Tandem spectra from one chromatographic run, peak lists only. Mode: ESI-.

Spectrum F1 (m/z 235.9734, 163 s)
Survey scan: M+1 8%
59.0124:100 63.1364:3 66.5361:3 80.7560:4 84.2361:4 98.1667:4 141.5916:4 152.2304:4 156.3806:4 208.9771:3

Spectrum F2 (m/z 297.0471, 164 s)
74.9893:3 89.0415:3 92.9999:2 149.0085:68 223.0288:4 264.9846:42 281.0160:24 282.9938:4 297.0471:100

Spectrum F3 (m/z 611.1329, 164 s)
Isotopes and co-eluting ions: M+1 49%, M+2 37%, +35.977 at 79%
89.0415:34 105.8737:12 111.0695:11 171.0898:13 205.7931:11 340.9841:68 398.9680:20 415.0023:15 431.0315:22 478.6513:14 521.0837:100

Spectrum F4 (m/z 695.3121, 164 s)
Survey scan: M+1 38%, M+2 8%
59.0124:100 83.0237:24 103.8638:10 271.2222:10 467.4713:12 535.2128:12 695.3162:12

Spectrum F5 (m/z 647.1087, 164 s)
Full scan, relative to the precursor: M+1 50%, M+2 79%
52.9136:35 96.9601:42 111.9013:35 248.1369:41 311.9216:47 478.3467:43 521.0826:100

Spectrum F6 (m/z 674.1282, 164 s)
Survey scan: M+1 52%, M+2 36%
61.9870:100 68.0507:16 79.9221:14 136.9527:16 294.8035:16 438.3142:18 440.0279:16 493.9931:26 563.4081:17

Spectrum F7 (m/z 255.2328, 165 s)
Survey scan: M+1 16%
254.8091:1 255.2329:100

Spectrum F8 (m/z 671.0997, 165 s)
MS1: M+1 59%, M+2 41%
298.7205:4 464.2905:4 490.9998:100 493.8548:4 521.0806:5 599.9622:4

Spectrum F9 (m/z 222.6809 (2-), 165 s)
74.9893:100 93.0001:40 149.0085:67 206.9962:48 241.0390:22

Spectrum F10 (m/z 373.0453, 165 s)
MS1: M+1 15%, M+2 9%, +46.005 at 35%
89.0414:100 91.0207:70 96.8557:13 122.0114:17 212.0997:14 282.9943:75 301.0053:17 339.9930:15 357.0142:36 373.0461:25

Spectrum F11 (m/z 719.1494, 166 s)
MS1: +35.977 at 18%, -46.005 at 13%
50.4567:61 67.7642:77 72.5877:74 112.2189:78 175.8581:84 204.3564:85 369.4741:89 386.3476:100 693.5448:87

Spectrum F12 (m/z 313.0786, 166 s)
74.9893:14 91.0207:100 92.9999:12

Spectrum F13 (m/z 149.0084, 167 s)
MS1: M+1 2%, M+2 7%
59.9659:1 65.9971:1 74.9893:6 92.9999:8 149.0085:100

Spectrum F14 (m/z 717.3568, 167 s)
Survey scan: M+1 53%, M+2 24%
66.9336:23 89.0415:55 255.2335:50 347.8065:24 371.0651:100 570.5872:25 614.4588:26 706.8109:27

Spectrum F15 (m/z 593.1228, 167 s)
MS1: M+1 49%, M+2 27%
89.0415:100 340.9820:30 431.0350:20 574.8502:17 593.1252:36

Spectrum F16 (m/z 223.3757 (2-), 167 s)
74.9893:100 92.9999:37 97.5630:10 149.0086:74 206.9967:40 241.0387:34

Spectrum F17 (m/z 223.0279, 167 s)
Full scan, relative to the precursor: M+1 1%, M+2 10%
74.9893:5 92.9998:2 149.0085:4 177.1210:1 206.9971:3 223.0280:100

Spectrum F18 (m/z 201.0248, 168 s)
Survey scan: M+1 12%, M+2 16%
59.0124:100 157.0349:5 159.0139:6 201.0249:13

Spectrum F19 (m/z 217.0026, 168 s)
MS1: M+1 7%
59.0124:100 174.9917:41 217.0023:13

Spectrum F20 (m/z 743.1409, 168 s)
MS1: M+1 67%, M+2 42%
65.0792:27 89.0413:78 148.8315:32 168.1437:34 199.9621:33 491.0010:100 540.4913:34 717.5341:34

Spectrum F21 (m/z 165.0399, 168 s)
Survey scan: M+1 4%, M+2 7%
74.9893:6 91.0207:4 92.9999:7 149.0085:100 165.0399:16

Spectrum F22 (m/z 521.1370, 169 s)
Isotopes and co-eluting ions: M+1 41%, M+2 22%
59.0124:36 89.0415:65 268.9413:4 281.0163:22 282.9956:19 299.0265:22 339.0034:11 340.9828:58 342.9622:3 355.0356:5 371.0663:100 398.9708:8 415.0013:12 431.0324:32 445.0848:7 449.0411:3 461.1143:11 505.0532:3

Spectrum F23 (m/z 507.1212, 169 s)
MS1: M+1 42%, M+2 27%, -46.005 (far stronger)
89.0414:70 195.2273:7 281.0166:18 282.9951:10 306.9277:6 339.0033:12 371.0654:100 420.0873:6 445.0842:9 461.1137:18

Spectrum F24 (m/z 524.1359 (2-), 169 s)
50.0262:14 59.0125:47 61.9869:100 70.6128:17 71.6069:19 83.0838:19 86.2243:17 89.0415:65 109.8848:17 198.4237:19 342.9787:28 343.9811:24 373.0640:27 374.0647:75 394.4948:19 434.0283:26

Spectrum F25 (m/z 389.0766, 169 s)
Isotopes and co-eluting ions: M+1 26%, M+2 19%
59.0124:14 149.0090:3 208.9756:34 266.9637:9 282.9952:72 299.0266:100 301.0061:10 373.0457:5

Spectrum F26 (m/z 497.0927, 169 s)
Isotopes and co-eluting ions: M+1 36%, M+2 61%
170.8190:89 207.8701:86 247.7444:91 263.2498:93 324.0204:100

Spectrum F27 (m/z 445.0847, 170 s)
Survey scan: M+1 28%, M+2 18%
69.9535:3 86.1235:3 89.0414:100 169.9068:3 248.7327:4 282.9960:15 339.0048:10 355.0352:44 357.0135:6 445.0848:41

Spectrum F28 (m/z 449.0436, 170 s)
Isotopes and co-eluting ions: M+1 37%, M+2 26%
58.0270:19 94.0688:24 236.7993:25 267.9608:27 268.9435:66 299.0274:39 342.9614:43 358.9937:62 449.0451:100

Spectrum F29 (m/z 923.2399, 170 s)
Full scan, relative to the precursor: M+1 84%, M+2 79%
89.0414:44 281.0157:19 282.9955:7 299.0268:12 339.0042:9 355.0334:4 371.0659:100 445.0872:12 461.1167:31

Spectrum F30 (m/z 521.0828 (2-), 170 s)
59.0124:41 89.0414:87 281.0159:22 282.9953:23 299.0259:23 339.0040:15 340.9826:63 342.9633:5 355.0331:6 363.2927:3 371.0662:100 398.9708:8 415.0023:15 431.0328:31 445.0840:11 461.1159:15 505.0518:8 521.0825:42

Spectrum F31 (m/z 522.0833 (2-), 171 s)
59.0124:59 89.0414:100 90.0409:14 282.0161:15 282.9952:18 283.9961:14 299.0268:14 300.0276:18 340.0042:13 340.9827:33 341.9831:53 371.0650:24 372.0664:95 416.0030:16 432.0339:31 446.0854:14 462.1161:12 522.0844:50

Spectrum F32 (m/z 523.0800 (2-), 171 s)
59.0124:49 89.0414:100 91.0385:15 283.0143:9 284.9929:16 301.0259:20 340.9851:20 341.9838:13 342.9823:56 371.0675:15 372.0672:18 373.0637:83 400.9681:11 416.9993:12 433.0324:28 447.0816:11 463.1102:8 523.0787:54

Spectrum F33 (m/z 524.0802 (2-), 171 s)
59.0123:44 61.9869:100 65.1885:16 89.0414:63 167.4435:18 224.9830:17 237.8398:19 243.2116:20 261.2082:21 278.8607:19 309.4619:20 342.9817:27 343.9746:20 372.0667:20 373.0613:26 374.0665:51 434.0280:29 524.0784:76

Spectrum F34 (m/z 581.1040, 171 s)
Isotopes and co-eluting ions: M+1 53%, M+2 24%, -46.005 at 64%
59.0124:51 89.0414:38 151.8337:33 275.9873:36 282.9958:45 299.0271:100 385.0173:35 398.9691:39 431.0266:44 484.6603:37 490.9989:76 521.0861:94

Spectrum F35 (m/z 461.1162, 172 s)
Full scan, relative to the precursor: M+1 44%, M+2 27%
89.0414:88 264.9839:3 281.0161:31 282.9958:7 339.0031:21 355.0353:7 371.0660:100 445.0851:10

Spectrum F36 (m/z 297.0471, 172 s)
92.9999:3 149.0086:65 210.8047:2 223.0282:3 264.9846:44 281.0160:26 282.9950:8 297.0471:100

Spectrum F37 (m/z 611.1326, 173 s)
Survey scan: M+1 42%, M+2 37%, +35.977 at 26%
64.0367:14 72.0098:15 89.0414:25 278.2570:24 282.9955:22 302.2278:19 340.9820:100 415.0007:21 431.0314:36 521.0861:92

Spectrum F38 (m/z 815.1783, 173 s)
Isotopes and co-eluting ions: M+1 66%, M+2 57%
89.0414:92 278.0016:29 307.1087:28 322.6687:27 490.9998:100 653.0915:33

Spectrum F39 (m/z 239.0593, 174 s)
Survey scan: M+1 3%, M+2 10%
91.0207:10 223.0279:100

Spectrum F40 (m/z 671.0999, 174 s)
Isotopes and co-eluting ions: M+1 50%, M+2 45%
274.0055:4 312.1406:3 331.0908:3 490.9994:100 532.6617:3

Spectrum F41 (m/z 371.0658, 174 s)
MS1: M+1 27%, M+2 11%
89.0414:100 223.0290:9 264.9850:4 281.0160:23 282.9960:4 339.0029:13 371.0656:24

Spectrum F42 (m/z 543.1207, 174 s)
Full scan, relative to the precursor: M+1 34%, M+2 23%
89.0414:66 245.9344:6 281.0165:12 339.0031:11 355.0328:8 371.0663:100 401.3620:7 445.0835:15 461.1155:14 461.9164:7 501.0950:16

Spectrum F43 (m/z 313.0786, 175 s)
74.9893:13 91.0207:100 92.9999:12

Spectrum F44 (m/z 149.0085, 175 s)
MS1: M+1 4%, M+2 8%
65.0130:1 74.9893:6 93.0000:7 149.0085:100

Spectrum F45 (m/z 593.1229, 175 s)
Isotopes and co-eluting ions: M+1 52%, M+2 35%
52.0106:6 62.9254:5 89.0414:100 337.8928:6 340.9836:22 413.0212:10 415.0007:13 431.0343:10 503.9469:6 527.2224:6 558.1050:7 593.1217:34

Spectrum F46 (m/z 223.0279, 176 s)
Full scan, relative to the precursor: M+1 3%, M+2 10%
74.9893:6 92.9999:2 149.0085:4 206.9959:3 223.0279:100

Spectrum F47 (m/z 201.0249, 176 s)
59.0124:100 157.0351:5 159.0139:7 201.0248:11

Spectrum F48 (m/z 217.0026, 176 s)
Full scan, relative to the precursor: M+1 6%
59.0124:100 174.9915:38 217.0026:17

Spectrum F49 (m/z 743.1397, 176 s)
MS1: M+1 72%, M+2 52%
64.9731:6 89.0413:68 266.1599:8 311.9221:8 490.9980:100 547.0076:8 563.0404:17 565.0246:13 653.0922:25

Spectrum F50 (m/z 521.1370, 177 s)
59.0124:42 89.0414:89 266.9645:6 281.0166:14 282.9960:25 299.0272:18 339.0030:8 340.9825:100 342.9618:12 355.0349:6 371.0658:84 398.9700:13 415.0011:23 431.0325:46 445.0861:6 449.0416:8 461.1181:8 505.0518:6

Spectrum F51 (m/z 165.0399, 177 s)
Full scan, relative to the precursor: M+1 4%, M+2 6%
74.9893:6 91.0207:5 92.9999:6 149.0085:100 165.0399:16

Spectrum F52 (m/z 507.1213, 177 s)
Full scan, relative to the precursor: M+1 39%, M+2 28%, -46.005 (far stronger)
55.0377:7 89.0414:71 121.8879:7 281.0152:22 299.0274:11 307.7659:9 308.1026:9 339.0015:9 355.0357:10 371.0658:100 445.0836:12 461.1176:13

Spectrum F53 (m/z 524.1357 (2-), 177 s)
59.0124:64 60.1459:27 61.9869:100 89.0416:88 121.6979:31 151.2733:27 200.3596:26 236.3066:32 285.7738:39 341.9836:37 342.9799:73 343.9803:83 373.0654:28 374.0638:66 401.9657:31 417.9985:34 434.0323:90 516.9401:30

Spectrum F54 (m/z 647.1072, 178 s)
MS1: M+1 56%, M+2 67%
85.0838:45 163.9260:39 302.1139:39 438.7254:41 521.0864:100

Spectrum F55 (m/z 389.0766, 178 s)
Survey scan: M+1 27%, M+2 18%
59.0123:16 149.0086:8 151.0052:6 165.0400:8 208.9758:31 266.9643:10 282.9954:64 299.0264:100 301.0060:8 317.0362:4 373.0475:4

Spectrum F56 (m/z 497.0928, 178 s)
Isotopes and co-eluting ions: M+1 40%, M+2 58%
52.4869:71 53.5322:80 60.5797:85 83.6965:93 102.8294:99 112.7005:87 207.0195:100

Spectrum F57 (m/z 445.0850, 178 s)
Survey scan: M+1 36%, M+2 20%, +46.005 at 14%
89.0414:100 163.0604:3 180.9650:3 201.8024:3 216.0421:3 223.0294:5 234.8101:3 282.9955:10 339.0036:10 355.0352:44 357.0139:10 445.0848:43

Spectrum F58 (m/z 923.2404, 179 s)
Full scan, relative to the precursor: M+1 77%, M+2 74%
89.0415:48 95.0641:18 102.1238:22 211.9980:22 235.0100:23 281.0161:25 371.0660:100 373.7057:24 461.1167:47 853.6296:20 881.5415:21

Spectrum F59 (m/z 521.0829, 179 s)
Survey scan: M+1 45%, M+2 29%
59.0124:9 89.0414:51 268.9451:5 281.0150:5 282.9956:21 340.9829:100 342.9615:9 371.0656:25 398.9703:13 415.0016:20 431.0330:43 449.0434:10 461.1137:4 505.0527:8 521.0833:60

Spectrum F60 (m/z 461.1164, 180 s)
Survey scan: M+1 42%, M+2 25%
89.0414:84 264.9850:5 281.0158:28 282.9947:8 339.0037:21 355.0341:6 371.0661:100 445.0848:9 461.1140:4

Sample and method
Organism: Homo sapiens
MS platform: Thermo Scientific Q Exactive Orbitrap
Clinical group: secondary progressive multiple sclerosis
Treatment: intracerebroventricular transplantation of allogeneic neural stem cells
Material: cerebrospinal fluid
Time: run-in end (before transplantation)
Method: lipidomics negative mode
This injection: time group: REND
Dataset: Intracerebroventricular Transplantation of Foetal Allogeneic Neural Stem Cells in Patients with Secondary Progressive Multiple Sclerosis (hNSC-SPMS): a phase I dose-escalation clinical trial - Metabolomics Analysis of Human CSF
